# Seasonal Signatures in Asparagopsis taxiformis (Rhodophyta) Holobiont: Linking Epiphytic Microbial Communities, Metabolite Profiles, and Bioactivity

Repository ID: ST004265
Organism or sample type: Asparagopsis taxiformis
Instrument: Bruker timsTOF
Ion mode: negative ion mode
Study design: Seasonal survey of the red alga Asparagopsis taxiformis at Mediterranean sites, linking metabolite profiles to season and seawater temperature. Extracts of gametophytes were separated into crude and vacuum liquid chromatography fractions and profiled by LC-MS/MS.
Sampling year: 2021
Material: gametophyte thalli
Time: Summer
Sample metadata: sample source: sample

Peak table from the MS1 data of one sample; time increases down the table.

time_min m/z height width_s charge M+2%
5.57 564.6836 2.6e3 21 - -
5.57 660.6211 2.4e3 18 - -
5.57 658.6244 2.3e3 17 - -
5.57 496.7292 2.2e3 25 - -
5.57 536.6835 1.9e3 26 - -
5.57 544.6749 1.9e3 26 - -
5.57 644.6047 1.9e3 8 - -
5.57 662.6189 1.3e3 10 - -
5.59 562.6849 5.2e3 21 - -
5.59 358.7159 5.1e3 8 - -
5.59 454.6560 5.0e3 11 - -
5.59 504.8966 4.6e3 9 - -
5.59 456.6539 3.4e3 16 - -
5.59 103.0038 3.1e3 85 - -
5.59 648.7360 3.1e3 9 - -
5.59 452.6590 3.0e3 11 - -
5.59 502.8989 3.0e3 6 - -
5.59 662.7509 2.8e3 9 - -
5.59 670.7437 2.7e3 10 - -
5.59 646.7377 2.4e3 14 - -
5.59 506.8940 2.3e3 11 - -
5.59 288.7375 1.9e3 8 - -
5.59 476.7210 1.8e3 11 - -
5.59 458.7917 1.8e3 8 - -
5.59 372.7304 1.7e3 9 - -
5.59 460.7902 1.6e3 6 - -
5.59 646.6041 1.6e3 8 - -
5.59 520.7521 1.5e3 11 - -
5.62 442.6779 5.3e3 10 - -
5.62 560.6015 4.5e3 24 - -
5.62 582.6262 4.3e3 8 - -
5.62 584.6230 4.0e3 8 - -
5.62 566.5954 3.9e3 22 - -
5.62 253.1084 3.7e3 67 - -
5.62 440.6805 3.7e3 10 - -
5.62 494.6527 2.9e3 6 - -
5.62 650.7346 2.3e3 8 - -
5.62 478.7191 2.2e3 15 - -
5.62 580.6281 2.0e3 6 - -
5.62 384.8209 1.8e3 21 - -
